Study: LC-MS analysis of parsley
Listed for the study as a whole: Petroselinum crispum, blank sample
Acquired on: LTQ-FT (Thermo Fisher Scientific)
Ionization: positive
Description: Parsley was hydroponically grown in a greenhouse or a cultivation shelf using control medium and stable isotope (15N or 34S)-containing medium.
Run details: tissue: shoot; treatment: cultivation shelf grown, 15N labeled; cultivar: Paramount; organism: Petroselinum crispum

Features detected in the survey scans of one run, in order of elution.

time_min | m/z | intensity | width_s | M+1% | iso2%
34.93 | 487.2024 | 2.8e4 | 20 | - | -
34.93 | 531.2058 | 2.7e4 | 19 | - | -
34.97 | 427.2168 | 1.4e5 | 19 | 18 | -
34.97 | 406.2429 | 1.2e5 | 19 | - | -
34.97 | 353.1955 | 1.1e5 | 19 | 23 | 22
34.97 | 642.2588 | 5.7e4 | 20 | - | -
34.97 | 695.3491 | 4.8e4 | 14 | - | -
34.97 | 467.1532 | 3.7e4 | 34 | - | -
34.97 | 434.2736 | 3.5e4 | 14 | - | -
34.97 | 427.1719 | 3.3e4 | 15 | - | -
34.97 | 295.1750 | 3.1e4 | 28 | - | -
34.97 | 347.1315 | 2.6e4 | 23 | - | -
34.97 | 356.1622 | 2.5e4 | 23 | - | -
34.97 | 191.1429 | 2.0e4 | 14 | - | -
34.97 | 748.6478 | 2.0e4 | 39 | - | -
35.02 | 377.1768 | 2.6e4 | 25 | - | -
35.02 | 393.1529 | 2.1e4 | 30 | - | -
35.07 | 387.0919 | 1.3e5 | 27 | - | -
35.07 | 400.2535 | 6.2e4 | 35 | - | -
35.07 | 454.2278 | 4.2e4 | 25 | - | -
35.07 | 367.1598 | 3.6e4 | 30 | - | -
35.07 | 536.1641 | 3.4e4 | 19 | - | -
35.07 | 439.1783 | 2.3e4 | 17 | - | -
35.16 | 437.2018 | 3.2e4 | 25 | - | -
35.16 | 361.1484 | 2.1e4 | 26 | - | -
35.16 | 356.2280 | 2.0e4 | 20 | - | -
35.26 | 367.1311 | 9.2e4 | 34 | - | -
35.26 | 444.2065 | 4.8e4 | 26 | - | -
35.26 | 427.1795 | 3.2e4 | 26 | - | -
35.26 | 357.1173 | 2.9e4 | 52 | - | -
35.26 | 379.1591 | 2.7e4 | 29 | - | -
35.34 | 406.1700 | 5.0e4 | 21 | - | -
35.34 | 433.1447 | 4.6e4 | 28 | - | -
35.42 | 443.1392 | 1.6e5 | 29 | 21 | -
35.42 | 661.2889 | 6.0e4 | 28 | - | -
35.42 | 461.0995 | 5.6e4 | 28 | - | -
35.42 | 501.2153 | 2.4e4 | 25 | - | -
35.42 | 421.1687 | 2.2e4 | 23 | - | -
35.42 | 425.1291 | 2.1e4 | 19 | - | -
35.50 | 439.2169 | 8.0e4 | 18 | - | -
35.50 | 381.1751 | 4.8e4 | 32 | - | -
35.50 | 312.1647 | 3.3e4 | 23 | - | -
35.58 | 399.1649 | 8.8e4 | 28 | - | -
35.58 | 295.1020 | 5.9e4 | 23 | - | -
35.58 | 713.1533 | 5.5e4 | 23 | - | -
35.58 | 325.0916 | 4.5e4 | 18 | - | -
35.58 | 419.1307 | 4.2e4 | 23 | - | -
35.58 | 426.2325 | 3.9e4 | 23 | - | -
35.58 | 305.1362 | 3.2e4 | 23 | - | -
35.58 | 295.1384 | 2.5e4 | 18 | - | -
35.58 | 363.1641 | 2.0e4 | 28 | - | -
35.65 | 400.1814 | 2.0e5 | 33 | - | -
35.65 | 428.2118 | 1.3e5 | 33 | - | -
35.65 | 421.1104 | 1.3e5 | 30 | - | -
35.65 | 457.1911 | 9.9e4 | 28 | - | -
35.65 | 474.2177 | 6.4e4 | 28 | - | -
35.65 | 405.1368 | 5.5e4 | 30 | - | -
35.65 | 697.2293 | 3.2e4 | 29 | - | -
35.72 | 543.2690 | 1.5e5 | 22 | - | -
35.72 | 507.2081 | 5.6e4 | 38 | 29 | -
35.72 | 430.2291 | 4.9e4 | 18 | - | -
35.80 | 301.0702 | 3.5e4 | 25 | - | -
35.80 | 525.2148 | 2.4e4 | 27 | - | -
35.87 | 383.1543 | 1.3e5 | 33 | - | -
35.87 | 471.2445 | 1.2e5 | 25 | - | -
35.87 | 621.2429 | 1.1e5 | 20 | - | -
35.87 | 476.1758 | 1.0e5 | 28 | - | -
35.87 | 145.0776 | 6.3e4 | 25 | - | -
35.87 | 163.1011 | 6.0e4 | 25 | - | -
35.87 | 591.1825 | 5.5e4 | 21 | - | -
35.87 | 353.2160 | 3.8e4 | 25 | - | -
35.87 | 843.0969 | 3.4e4 | 55 | - | -
35.87 | 677.0205 | 3.1e4 | 33 | - | -
35.87 | 401.1847 | 3.1e4 | 21 | - | -
35.93 | 647.3146 | 1.6e5 | 29 | 27 | -
35.93 | 670.2336 | 1.3e5 | 27 | - | -
35.93 | 979.3089 | 1.0e5 | 31 | - | -
35.93 | 802.2747 | 8.4e4 | 23 | 48 | -
35.93 | 707.1255 | 8.0e4 | 31 | 35 | -
35.93 | 1127.6403 | 3.1e4 | 58 | - | -
35.93 | 519.2151 | 2.9e4 | 60 | - | -
35.93 | 675.7526 | 2.7e4 | 113 | - | -
35.93 | 463.0786 | 2.3e4 | 27 | - | -
35.93 | 614.1752 | 2.2e4 | 23 | - | -
36.00 | 706.1193 | 4.8e4 | 27 | - | -
36.00 | 291.1431 | 4.7e4 | 16 | - | -
36.00 | 964.8268 | 4.2e4 | 74 | - | -
36.00 | 750.2047 | 3.6e4 | 68 | - | -
36.00 | 309.1540 | 3.5e4 | 20 | - | -
36.00 | 864.2317 | 3.5e4 | 27 | - | -
36.00 | 309.0965 | 3.2e4 | 38 | - | -
36.06 | 487.2276 | 1.9e5 | 38 | 19 | -
36.06 | 389.2167 | 8.7e4 | 19 | - | -
36.06 | 478.2276 | 4.0e4 | 19 | - | -
36.06 | 865.2336 | 3.9e4 | 27 | - | -
36.06 | 427.1798 | 3.5e4 | 23 | - | -
36.06 | 1120.6107 | 3.0e4 | 105 | - | -
36.06 | 707.2748 | 3.0e4 | 19 | - | -
36.06 | 415.0802 | 2.4e4 | 27 | - | -
36.13 | 828.3482 | 1.2e5 | 34 | 44 | -
36.13 | 339.0918 | 1.0e5 | 81 | - | -
36.13 | 327.1072 | 9.6e4 | 31 | - | -
36.13 | 449.1067 | 7.4e4 | 19 | - | -
36.13 | 347.1695 | 4.5e4 | 23 | - | -
36.13 | 321.0818 | 4.3e4 | 23 | - | -
36.19 | 365.0634 | 8.5e4 | 34 | - | -
36.19 | 491.1536 | 6.4e4 | 31 | - | -
36.19 | 671.2361 | 4.9e4 | 23 | - | -
36.19 | 980.3091 | 4.7e4 | 23 | - | -
36.19 | 372.1654 | 4.7e4 | 30 | - | -
36.19 | 811.3300 | 4.6e4 | 27 | - | -
36.19 | 530.2771 | 3.0e4 | 34 | - | -
36.19 | 349.0887 | 2.9e4 | 27 | - | -
36.25 | 502.2500 | 1.8e5 | 48 | 24 | -
36.25 | 309.1904 | 7.3e4 | 43 | - | -
36.25 | 503.2502 | 3.8e4 | 34 | - | -
36.25 | 340.1591 | 2.0e4 | 19 | - | -
36.31 | 425.0927 | 1.5e5 | 27 | 22 | -
36.31 | 499.1660 | 1.4e5 | 27 | 21 | -
36.31 | 407.0800 | 2.1e4 | 24 | - | -
36.37 | 481.1548 | 6.2e4 | 22 | - | -
36.37 | 371.2072 | 5.4e4 | 15 | - | -
36.37 | 477.1805 | 3.9e4 | 55 | - | -
36.44 | 327.1329 | 1.2e5 | 20 | - | -
36.44 | 478.1757 | 1.1e5 | 15 | - | -
36.44 | 547.2443 | 4.5e4 | 15 | - | -
36.44 | 518.8378 | 2.0e4 | 30 | - | -
36.50 | 516.2216 | 1.3e5 | 12 | - | -
36.50 | 479.1179 | 1.2e5 | 21 | 20 | -
36.50 | 337.1489 | 1.0e5 | 24 | - | -
36.50 | 283.1175 | 6.0e4 | 15 | - | -
36.50 | 317.0652 | 4.2e4 | 16 | - | -
36.50 | 319.1383 | 3.5e4 | 20 | - | -
36.57 | 735.2753 | 1.1e5 | 24 | - | -
36.57 | 859.2101 | 5.5e4 | 30 | - | -
36.57 | 357.1178 | 3.6e4 | 24 | - | -
36.64 | 727.2068 | 1.8e5 | 22 | - | -
36.64 | 346.1853 | 5.8e4 | 17 | - | -
36.64 | 478.2289 | 3.5e4 | 26 | - | -
36.72 | 501.1605 | 4.9e4 | 49 | - | -
36.72 | 183.0862 | 3.8e4 | 77 | - | -
36.72 | 441.2339 | 3.3e4 | 26 | - | -
36.72 | 1124.1196 | 2.8e4 | 103 | - | -
36.72 | 452.2129 | 2.3e4 | 26 | - | -
36.79 | 533.1861 | 1.2e5 | 30 | 24 | -
36.79 | 450.1962 | 7.8e4 | 30 | - | -
36.79 | 577.1545 | 6.9e4 | 18 | - | -
36.79 | 398.2019 | 5.0e4 | 26 | - | -
36.79 | 471.1257 | 4.1e4 | 26 | - | -
36.79 | 550.2135 | 3.7e4 | 22 | - | -
36.79 | 377.1440 | 3.3e4 | 18 | - | -
36.86 | 433.1702 | 1.3e5 | 38 | - | -
36.86 | 307.1748 | 4.8e4 | 31 | - | -
36.86 | 415.1594 | 2.5e4 | 30 | - | -
36.86 | 1127.6324 | 2.5e4 | 57 | - | -
36.86 | 517.9659 | 2.3e4 | 58 | - | -
36.94 | 381.1753 | 1.4e5 | 26 | - | -
36.94 | 356.1053 | 7.1e4 | 35 | - | -
36.94 | 335.1334 | 3.5e4 | 18 | - | -
36.94 | 287.0547 | 3.0e4 | 18 | - | -
36.94 | 573.2297 | 2.9e4 | 22 | - | -
36.94 | 317.1229 | 2.0e4 | 21 | - | -
37.00 | 413.2011 | 1.2e5 | 22 | - | -
37.00 | 439.2167 | 9.3e4 | 18 | - | -
37.00 | 545.1709 | 7.8e4 | 22 | - | -
37.00 | 283.1538 | 4.4e4 | 35 | - | -
37.00 | 247.0964 | 3.5e4 | 18 | - | -
37.00 | 465.1127 | 2.3e4 | 25 | - | -
37.08 | 480.2436 | 1.7e5 | 41 | 26 | -
37.08 | 833.1917 | 1.6e5 | 17 | - | -
37.08 | 694.1618 | 9.0e4 | 17 | - | -
37.08 | 343.1748 | 6.2e4 | 17 | - | -
37.08 | 833.5926 | 6.1e4 | 17 | - | -
37.08 | 693.9963 | 6.0e4 | 17 | - | -
37.08 | 503.2475 | 4.9e4 | 20 | - | -
37.08 | 511.1710 | 3.3e4 | 20 | - | -
37.15 | 485.2231 | 9.9e4 | 15 | 20 | -
37.15 | 453.1884 | 9.2e4 | 20 | - | -
37.15 | 445.2074 | 5.6e4 | 46 | - | -
37.15 | 508.2745 | 3.9e4 | 25 | - | -
37.22 | 389.2168 | 1.7e5 | 18 | 17 | -
37.22 | 667.7982 | 8.4e4 | 10 | - | -
37.22 | 666.7972 | 7.1e4 | 10 | - | -
37.22 | 404.1004 | 3.6e4 | 26 | - | -
37.27 | 829.2713 | 1.1e5 | 17 | - | -
37.27 | 422.1332 | 4.7e4 | 17 | - | -
37.27 | 717.2594 | 4.4e4 | 31 | - | -
37.27 | 549.1422 | 3.5e4 | 13 | - | -
37.27 | 259.0812 | 3.5e4 | 17 | - | -
37.32 | 441.1153 | 1.9e5 | 25 | 17 | -
37.32 | 805.3129 | 1.9e5 | 17 | 39 | -
37.32 | 295.1018 | 1.5e5 | 25 | - | -
37.32 | 843.2674 | 1.3e5 | 17 | 36 | -
37.32 | 858.2244 | 1.3e5 | 17 | 49 | -
37.32 | 265.0916 | 1.2e5 | 13 | - | -
37.32 | 403.1592 | 1.1e5 | 25 | - | -
37.32 | 631.1955 | 9.8e4 | 13 | 67 | -
37.32 | 937.3541 | 8.5e4 | 17 | - | -
37.32 | 427.1428 | 8.0e4 | 13 | - | -
37.32 | 832.2709 | 7.9e4 | 13 | 86 | -
37.32 | 674.2712 | 7.4e4 | 17 | - | -
37.32 | 456.0707 | 7.1e4 | 25 | 44 | -
37.32 | 940.4447 | 6.8e4 | 20 | - | -
37.32 | 430.1197 | 6.3e4 | 17 | - | -
37.32 | 957.3910 | 6.2e4 | 13 | 72 | -
37.32 | 464.2130 | 5.7e4 | 20 | - | -
37.32 | 521.2594 | 5.7e4 | 33 | - | -
37.32 | 541.2266 | 5.2e4 | 13 | - | -
37.32 | 227.1277 | 2.4e4 | 40 | - | -
37.37 | 538.2856 | 1.2e5 | 20 | 21 | -
37.37 | 555.2382 | 1.1e5 | 16 | - | -
37.37 | 750.2054 | 4.1e4 | 37 | - | -
37.37 | 389.1798 | 2.5e4 | 17 | - | -
37.43 | 877.3650 | 9.4e4 | 14 | - | -
37.43 | 615.2503 | 4.5e4 | 26 | - | -
37.43 | 517.7177 | 4.2e4 | 250 | - | -
37.43 | 675.7510 | 2.9e4 | 75 | - | -
37.49 | 425.1728 | 1.0e5 | 18 | - | -
37.49 | 819.3238 | 5.3e4 | 23 | - | -
37.49 | 1127.6472 | 2.9e4 | 32 | - | -
37.55 | 1053.2698 | 1.7e5 | 14 | - | -
37.55 | 821.3415 | 1.6e5 | 17 | - | -
37.55 | 321.0924 | 1.3e5 | 20 | - | -
37.55 | 683.2115 | 8.6e4 | 14 | - | -
37.55 | 693.2562 | 8.6e4 | 14 | - | -
37.55 | 793.3062 | 5.4e4 | 13 | - | -
37.55 | 283.1171 | 4.2e4 | 23 | - | -
37.55 | 425.0917 | 3.9e4 | 34 | - | -
37.55 | 354.1748 | 3.7e4 | 14 | - | -
37.55 | 483.0702 | 2.5e4 | 23 | - | -
37.61 | 1393.3195 | 1.1e5 | 14 | 61 | -
37.61 | 875.3493 | 1.1e5 | 13 | - | -
37.61 | 482.2595 | 1.1e5 | 28 | - | -
37.61 | 465.2330 | 1.0e5 | 27 | - | -
37.61 | 449.1076 | 7.3e4 | 20 | - | -
37.61 | 964.8249 | 5.4e4 | 43 | - | -
37.61 | 287.0549 | 5.0e4 | 20 | - | -
37.61 | 562.9504 | 4.8e4 | 36 | - | -
37.61 | 561.1968 | 4.4e4 | 127 | - | -
37.61 | 1122.3434 | 4.0e4 | 24 | - | -
37.61 | 735.1161 | 3.7e4 | 16 | - | -
37.61 | 1120.6168 | 3.6e4 | 79 | - | -
37.61 | 319.1388 | 3.2e4 | 20 | - | -
37.61 | 612.6445 | 3.0e4 | 26 | - | -
37.66 | 447.2226 | 6.6e4 | 20 | - | -
37.66 | 333.1907 | 5.2e4 | 27 | - | -
37.66 | 193.0856 | 2.6e4 | 16 | - | -
37.71 | 881.4580 | 1.9e5 | 13 | - | -
37.71 | 728.2208 | 1.0e5 | 12 | - | -
37.71 | 453.1884 | 9.6e4 | 16 | - | -
37.71 | 315.1025 | 9.1e4 | 20 | - | -
37.71 | 755.3291 | 8.0e4 | 13 | - | -
37.71 | 627.1913 | 6.4e4 | 24 | - | -
37.71 | 437.2014 | 4.2e4 | 28 | - | -
37.71 | 557.2080 | 4.0e4 | 13 | - | -
37.71 | 478.1922 | 3.7e4 | 16 | - | -
37.71 | 461.1677 | 2.1e4 | 17 | - | -
37.76 | 454.2253 | 5.0e4 | 17 | - | -
37.76 | 475.1587 | 2.8e4 | 17 | - | -
37.82 | 371.2063 | 1.9e5 | 20 | - | -
37.82 | 339.0908 | 8.5e4 | 22 | - | -
37.82 | 412.2170 | 7.9e4 | 20 | - | -
37.82 | 427.1225 | 6.6e4 | 23 | - | -
37.82 | 344.1338 | 5.8e4 | 36 | - | -
37.82 | 456.2075 | 5.3e4 | 16 | - | -
37.82 | 439.1807 | 4.4e4 | 16 | - | -
37.82 | 507.2052 | 2.6e4 | 35 | - | -
37.82 | 327.1074 | 2.2e4 | 32 | - | -
37.89 | 611.1626 | 6.4e4 | 17 | - | -
37.97 | 452.2132 | 4.3e4 | 22 | - | -
37.97 | 497.2229 | 3.2e4 | 58 | - | -
37.97 | 563.8376 | 2.0e4 | 20 | - | -
37.97 | 387.1265 | 2.0e4 | 34 | - | -
38.04 | 317.0647 | 7.0e4 | 22 | - | -
38.04 | 765.1267 | 6.3e4 | 26 | - | -
38.04 | 417.1757 | 4.7e4 | 22 | - | -
38.04 | 625.1782 | 2.8e4 | 35 | - | -
38.04 | 726.9679 | 2.6e4 | 22 | - | -
38.10 | 479.1184 | 1.7e5 | 22 | 29 | -
38.10 | 749.1548 | 2.8e4 | 13 | - | -
38.10 | 503.1909 | 2.8e4 | 22 | - | -
38.10 | 726.9176 | 2.5e4 | 13 | - | -
38.14 | 556.2388 | 1.7e5 | 30 | 32 | -
38.14 | 1247.3651 | 7.1e4 | 13 | - | -
38.14 | 341.1376 | 5.3e4 | 26 | - | -
38.14 | 962.2442 | 5.1e4 | 225 | - | -
38.14 | 561.1900 | 3.7e4 | 34 | - | -
38.14 | 381.1358 | 3.6e4 | 38 | - | -
38.14 | 577.1691 | 3.0e4 | 22 | - | -
38.14 | 313.1642 | 2.0e4 | 34 | - | -
38.19 | 434.2742 | 8.6e4 | 17 | - | -
38.19 | 209.1535 | 8.0e4 | 21 | - | -
38.19 | 1167.3981 | 7.5e4 | 21 | 44 | -
38.19 | 427.1737 | 4.0e4 | 21 | - | -
38.19 | 519.2151 | 3.5e4 | 38 | - | -
38.19 | 635.2179 | 2.3e4 | 26 | - | -
38.26 | 389.2169 | 1.3e5 | 34 | - | -
38.26 | 701.2648 | 7.3e4 | 21 | - | -
38.26 | 829.4465 | 6.0e4 | 17 | - | -
38.26 | 484.2749 | 4.2e4 | 15 | - | -
38.26 | 382.2069 | 4.0e4 | 21 | - | -
38.32 | 741.2026 | 1.7e5 | 16 | - | -
38.32 | 479.1884 | 1.2e5 | 19 | - | -
38.32 | 486.2900 | 9.7e4 | 19 | - | -
38.32 | 355.0974 | 6.9e4 | 23 | - | -
38.32 | 365.1807 | 6.6e4 | 19 | - | -
38.32 | 463.2148 | 5.5e4 | 30 | - | -
38.32 | 283.1171 | 4.2e4 | 21 | - | -
38.32 | 354.1748 | 4.0e4 | 19 | - | -
38.32 | 319.1386 | 3.4e4 | 28 | - | -
38.32 | 494.1449 | 3.1e4 | 16 | - | -
38.32 | 460.7583 | 2.7e4 | 38 | - | -
38.39 | 549.1240 | 1.3e5 | 24 | 30 | -
38.39 | 485.2248 | 1.0e5 | 24 | - | -
38.39 | 337.1490 | 8.0e4 | 23 | - | -
38.39 | 595.1667 | 6.5e4 | 32 | - | -
38.39 | 309.0865 | 3.4e4 | 39 | - | -
38.39 | 348.2022 | 2.9e4 | 45 | - | -
38.39 | 485.1666 | 2.6e4 | 20 | - | -
38.39 | 363.1650 | 2.4e4 | 29 | - | -
38.45 | 507.2084 | 4.7e4 | 54 | - | -
38.45 | 481.2237 | 4.4e4 | 24 | - | -
38.45 | 489.1951 | 2.8e4 | 24 | - | -
38.45 | 751.7621 | 2.1e4 | 37 | - | -
38.53 | 301.0706 | 1.4e5 | 21 | - | -
38.53 | 346.1494 | 6.2e4 | 24 | - | -
38.53 | 517.7178 | 5.5e4 | 80 | - | -
38.53 | 962.2355 | 4.9e4 | 51 | - | -
38.53 | 750.2035 | 4.7e4 | 131 | - | -
38.53 | 843.0966 | 4.6e4 | 34 | - | -
38.53 | 748.6363 | 2.8e4 | 24 | - | -
38.53 | 329.1250 | 2.6e4 | 24 | - | -
38.53 | 327.6742 | 2.3e4 | 28 | - | -
38.59 | 350.2174 | 7.6e4 | 16 | - | -
38.59 | 315.1800 | 6.4e4 | 16 | - | -
38.59 | 964.8293 | 4.7e4 | 36 | - | -
38.59 | 521.2585 | 4.6e4 | 25 | - | -
38.59 | 959.6763 | 4.3e4 | 159 | - | -
38.59 | 560.3215 | 4.0e4 | 141 | - | -
38.59 | 1124.1098 | 3.2e4 | 87 | - | -
38.59 | 518.8382 | 3.0e4 | 61 | - | -
38.59 | 381.1742 | 2.9e4 | 25 | - | -
38.66 | 465.2346 | 3.6e4 | 25 | - | -
38.66 | 1122.3574 | 2.9e4 | 28 | - | -
38.66 | 499.0384 | 2.9e4 | 21 | - | -
38.73 | 281.1592 | 1.4e5 | 17 | - | -
38.73 | 413.2010 | 1.0e5 | 12 | - | -
38.73 | 451.1566 | 8.0e4 | 17 | - | -
38.73 | 501.1433 | 5.1e4 | 16 | - | -
38.73 | 435.1836 | 4.3e4 | 20 | - | -
38.73 | 612.6414 | 2.7e4 | 31 | - | -
38.80 | 501.2144 | 1.4e5 | 17 | - | -
38.80 | 1120.6047 | 3.0e4 | 24 | - | -
38.93 | 225.1484 | 1.4e5 | 15 | - | -
38.93 | 885.4321 | 1.3e5 | 19 | - | -
38.93 | 519.2424 | 1.3e5 | 16 | - | -
38.93 | 400.2170 | 1.3e5 | 19 | 18 | -
38.93 | 813.2084 | 9.3e4 | 19 | 37 | -
38.93 | 369.1907 | 8.5e4 | 31 | - | -
38.93 | 404.2279 | 8.2e4 | 23 | - | -
38.93 | 425.1574 | 7.8e4 | 23 | - | -
38.93 | 425.0921 | 6.9e4 | 38 | - | -
38.93 | 550.1750 | 6.0e4 | 18 | - | -
38.93 | 339.0923 | 5.8e4 | 81 | - | -
38.93 | 533.1484 | 5.3e4 | 28 | - | -
38.93 | 673.2175 | 4.5e4 | 64 | - | -
38.93 | 409.1820 | 4.2e4 | 14 | - | -
38.93 | 860.2143 | 3.9e4 | 18 | - | -
38.93 | 518.4625 | 2.4e4 | 144 | - | -
38.99 | 480.2437 | 9.5e4 | 24 | - | -
38.99 | 509.2224 | 8.8e4 | 30 | 27 | -
38.99 | 613.2495 | 8.1e4 | 18 | 35 | -
38.99 | 632.2646 | 5.7e4 | 18 | - | -
38.99 | 295.1026 | 4.9e4 | 24 | - | -
38.99 | 481.1364 | 4.1e4 | 28 | - | -
38.99 | 561.1940 | 3.3e4 | 34 | - | -
38.99 | 508.2731 | 3.1e4 | 13 | - | -
38.99 | 489.2051 | 2.9e4 | 14 | - | -
39.05 | 859.0317 | 1.2e5 | 26 | 65 | -
39.05 | 1031.0345 | 8.3e4 | 19 | - | -
39.05 | 681.1650 | 7.0e4 | 24 | - | -
39.05 | 485.1938 | 6.2e4 | 22 | - | -
39.05 | 445.2065 | 5.2e4 | 20 | - | -
39.05 | 609.2785 | 2.7e4 | 20 | - | -
39.11 | 859.3665 | 9.2e4 | 30 | - | -
39.11 | 858.8641 | 7.8e4 | 22 | 210 | -
39.11 | 859.7009 | 5.2e4 | 26 | - | -
39.11 | 737.0353 | 2.0e4 | 19 | - | -
39.16 | 565.1175 | 7.7e4 | 19 | - | -
39.16 | 625.1766 | 5.0e4 | 13 | - | -
39.16 | 479.2127 | 4.0e4 | 16 | - | -
39.20 | 549.1241 | 1.0e5 | 19 | - | -
39.20 | 497.2578 | 4.7e4 | 16 | - | -
39.20 | 858.6953 | 3.5e4 | 27 | - | -
39.20 | 381.1395 | 2.7e4 | 19 | - | -
39.20 | 519.2157 | 2.7e4 | 39 | - | -
39.26 | 516.2647 | 6.2e4 | 53 | - | -
39.26 | 341.0991 | 4.7e4 | 30 | - | -
39.26 | 501.2425 | 4.2e4 | 33 | - | -
39.26 | 518.2002 | 3.6e4 | 19 | - | -
